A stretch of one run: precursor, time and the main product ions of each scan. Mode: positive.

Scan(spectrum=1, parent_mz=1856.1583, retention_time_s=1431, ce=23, peaks=[(158.4697,48),(161.3497,44),(181.7940,54),(202.0888,100),(341.3687,51),(363.8629,62),(573.1492,62),(707.0994,50),(792.7355,58),(1225.9644,56),(1307.8547,64)])

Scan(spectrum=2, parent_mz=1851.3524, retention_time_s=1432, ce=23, peaks=[(177.2725,81),(281.7455,91),(307.0150,85),(441.4386,72),(607.4660,76),(713.5276,86),(782.4612,73),(929.6030,100),(1090.7069,97),(1130.6545,83),(1484.1223,90)])

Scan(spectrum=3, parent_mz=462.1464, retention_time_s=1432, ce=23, peaks=[(114.0395,93),(180.9548,100),(443.8511,100),(451.1649,94)])

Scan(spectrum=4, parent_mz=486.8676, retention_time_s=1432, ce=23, peaks=[(56.3390,100),(58.7861,68),(73.2460,89),(74.8135,70),(88.2362,72),(118.1607,75),(129.7813,71),(158.8203,76)])

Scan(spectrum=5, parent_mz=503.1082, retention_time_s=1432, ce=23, peaks=[(121.0423,28),(135.8705,28),(190.0904,29),(194.8137,28),(203.0714,32),(211.8701,27),(281.0509,56),(299.0617,100),(415.0370,41)])

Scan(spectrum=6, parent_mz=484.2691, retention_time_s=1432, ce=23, peaks=[(60.9993,91),(71.0932,100),(72.1017,93),(73.9095,90),(111.9419,92),(172.0214,92),(248.8192,95),(360.7513,95),(437.0580,96)])

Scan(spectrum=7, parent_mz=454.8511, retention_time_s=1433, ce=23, peaks=[(164.7939,92),(266.2920,93),(278.1699,90),(301.2771,100)])

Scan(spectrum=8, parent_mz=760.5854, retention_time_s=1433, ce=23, peaks=[(80.9480,16),(107.9671,21),(145.8916,11),(184.0739,44),(202.0889,23),(221.0849,15),(225.0438,16),(239.0959,29),(281.0519,36),(283.0507,15),(299.0618,100),(300.0632,65),(301.0600,55),(317.7733,12),(339.7162,14),(355.0707,45),(357.0693,29),(357.9057,16),(359.0291,35),(360.0301,15),(361.0268,19),(415.0374,27),(417.0345,33),(429.0891,25),(430.0904,38),(431.0870,62),(503.1095,27),(504.1077,25),(505.1053,68),(506.1071,16),(541.8491,12)])

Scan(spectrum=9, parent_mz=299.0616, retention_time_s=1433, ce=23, peaks=[(66.9152,44),(130.0870,54),(202.0891,100),(225.1271,71),(246.0229,50),(256.0197,51),(299.0623,69)])

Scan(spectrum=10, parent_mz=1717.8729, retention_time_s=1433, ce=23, peaks=[(167.0419,77),(1576.7839,100)])

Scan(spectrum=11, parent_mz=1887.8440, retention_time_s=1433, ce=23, peaks=[(172.1074,92),(214.9750,84),(287.4575,92),(414.0094,93),(436.5353,81),(673.3691,87),(680.1863,86),(1221.3420,96),(1370.2880,93),(1438.8904,100),(1544.3456,97)])

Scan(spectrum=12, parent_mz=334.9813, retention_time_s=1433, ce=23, peaks=[(54.0260,57),(87.9135,56),(98.9596,53),(136.0038,56),(205.0236,100),(256.7693,55)])

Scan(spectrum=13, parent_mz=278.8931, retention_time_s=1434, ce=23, peaks=[(61.9522,56),(140.8485,58),(170.0490,48),(202.0659,100),(261.0933,53)])

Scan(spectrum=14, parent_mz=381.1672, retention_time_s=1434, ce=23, peaks=[(88.9781,7),(108.9826,7),(151.0638,7),(202.9581,7),(381.1670,100)])

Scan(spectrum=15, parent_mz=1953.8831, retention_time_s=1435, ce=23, peaks=[(200.9489,50),(202.0890,100),(259.0147,58),(525.9614,63),(933.7559,73),(937.3075,56),(1100.9661,55),(1586.6198,64)])

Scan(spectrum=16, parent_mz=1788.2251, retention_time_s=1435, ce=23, peaks=[(156.8015,49),(202.0890,100),(249.4660,57),(458.0659,47),(533.7380,62),(876.6994,52),(900.7845,58),(1574.1075,59)])

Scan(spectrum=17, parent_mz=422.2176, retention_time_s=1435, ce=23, peaks=[(146.0484,56),(151.0139,52),(166.1379,66),(174.0961,61),(202.0657,100),(249.7957,60)])

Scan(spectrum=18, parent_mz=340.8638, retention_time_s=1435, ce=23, peaks=[(63.9920,68),(80.9480,100),(86.1051,61),(173.0963,74),(212.1593,58),(219.2521,67),(233.8102,69),(234.7691,69)])

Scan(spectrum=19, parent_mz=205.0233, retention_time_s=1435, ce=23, peaks=[(66.0503,12),(78.9355,10),(122.0855,10),(203.0704,12),(205.0231,100)])

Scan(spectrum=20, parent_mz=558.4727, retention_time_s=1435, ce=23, peaks=[(117.0865,83),(165.9962,78),(189.1545,81),(202.8849,84),(211.7978,71),(409.4385,100),(469.7928,82)])

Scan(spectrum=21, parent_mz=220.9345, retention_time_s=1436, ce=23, peaks=[(63.0223,20),(74.9524,18),(90.9765,100)])

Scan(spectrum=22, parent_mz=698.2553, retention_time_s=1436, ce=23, peaks=[(91.0582,40),(221.0850,51),(239.0956,76),(295.1042,100),(354.1676,45),(369.1222,64),(427.9236,45),(539.4846,48),(634.4106,47)])

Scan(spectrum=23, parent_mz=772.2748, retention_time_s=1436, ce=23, peaks=[(202.0659,100),(239.0943,85),(414.1188,59),(469.9408,65),(511.4848,68),(524.8222,61),(757.8691,74)])

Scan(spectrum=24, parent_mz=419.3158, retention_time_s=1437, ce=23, peaks=[(64.9582,52),(67.9117,56),(78.9817,63),(172.1546,48),(202.0891,100),(344.1727,60)])

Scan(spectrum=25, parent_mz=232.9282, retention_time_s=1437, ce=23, peaks=[(179.8060,60),(232.9287,100)])

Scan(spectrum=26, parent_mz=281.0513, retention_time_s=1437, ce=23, peaks=[(92.6223,44),(93.7754,40),(109.6559,39),(124.7476,46),(157.4377,38),(183.4085,40),(198.8180,39),(281.0519,100)])

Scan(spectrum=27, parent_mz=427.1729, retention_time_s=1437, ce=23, peaks=[(78.0222,21),(155.1756,20),(177.8770,20),(202.0659,33),(367.3737,20),(427.1721,100)])

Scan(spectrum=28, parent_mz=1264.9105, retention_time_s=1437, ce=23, peaks=[(221.1095,76),(332.6593,86),(673.0651,80),(746.6305,100),(877.7307,84),(976.2002,85),(1140.9104,78),(1257.5917,93)])

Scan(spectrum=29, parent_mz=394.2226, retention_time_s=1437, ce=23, peaks=[(67.0706,93),(132.1256,84),(384.0887,100)])

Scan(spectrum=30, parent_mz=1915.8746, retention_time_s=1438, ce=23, peaks=[(274.8388,96),(289.3285,84),(290.5854,83),(368.4074,83),(726.5883,92),(1391.5284,100),(1583.0383,94)])

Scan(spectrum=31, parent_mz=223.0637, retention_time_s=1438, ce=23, peaks=[(73.0427,13),(85.1155,12),(200.1930,14),(201.9276,12),(223.0635,100)])

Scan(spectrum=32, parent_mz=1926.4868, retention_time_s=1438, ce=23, peaks=[(202.0888,100),(255.9187,61),(339.4115,54),(364.4202,58),(442.8282,62),(1316.5984,58)])

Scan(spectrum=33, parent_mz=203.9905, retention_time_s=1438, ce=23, peaks=[(56.7145,19),(80.2946,15),(85.7913,16),(113.5633,19),(133.5793,22),(203.9907,100)])

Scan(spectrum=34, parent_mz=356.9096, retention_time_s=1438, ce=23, peaks=[(63.0148,71),(99.9644,71),(106.0954,64),(123.8522,61),(160.0585,70),(287.0081,100)])

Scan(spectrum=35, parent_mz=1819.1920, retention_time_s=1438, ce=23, peaks=[(188.0687,54),(194.1785,53),(202.0889,100),(337.8771,51),(1582.3484,60)])

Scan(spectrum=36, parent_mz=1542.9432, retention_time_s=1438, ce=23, peaks=[(160.0555,94),(167.3925,84),(178.2561,84),(356.1252,92),(398.8840,86),(436.8821,82),(788.3978,100),(1263.9375,91)])

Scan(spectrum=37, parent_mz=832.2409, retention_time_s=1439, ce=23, peaks=[(132.1569,8),(165.1058,9),(193.1692,8),(195.0220,8),(202.0889,16),(221.0854,13),(235.2858,9),(235.9859,9),(239.0959,16),(260.1598,7),(281.0513,15),(299.0626,37),(355.0699,100),(359.0297,17),(366.2520,7),(429.0903,16),(467.9053,8),(544.2560,11),(545.0873,10)])

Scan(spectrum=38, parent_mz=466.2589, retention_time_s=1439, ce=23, peaks=[(59.6716,87),(61.2666,88),(61.7385,80),(71.3046,94),(80.3261,82),(81.8186,100),(98.0056,87),(168.4654,84),(207.7040,87),(240.3594,100),(327.5699,97),(329.5849,85),(458.7374,100)])

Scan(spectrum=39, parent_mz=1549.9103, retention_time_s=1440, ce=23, peaks=[(204.1662,96),(248.5325,75),(254.6559,87),(311.7517,88),(318.1234,73),(346.7344,72),(387.5475,73),(394.8451,69),(435.8327,78),(486.3131,76),(514.8748,70),(782.2255,88),(895.8177,82),(933.3536,72),(949.9289,87),(1019.8040,100),(1100.6167,74)])

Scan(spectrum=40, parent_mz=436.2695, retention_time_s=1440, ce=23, peaks=[(138.9801,48),(202.0890,100),(248.9166,52),(262.2701,52)])

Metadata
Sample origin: Homo sapiens
Acquired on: Thermo Orbitrap Exploris 240
Preparation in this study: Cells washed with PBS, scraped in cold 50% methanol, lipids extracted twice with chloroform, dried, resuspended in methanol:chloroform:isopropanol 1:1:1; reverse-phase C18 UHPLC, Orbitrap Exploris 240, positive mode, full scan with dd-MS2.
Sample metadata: material: cultured fibroblast cells; strain: HFF-hTERT fibroblasts; treatment: mock infection; time: 24 hours post infection; infection status: Uninfected
Dataset: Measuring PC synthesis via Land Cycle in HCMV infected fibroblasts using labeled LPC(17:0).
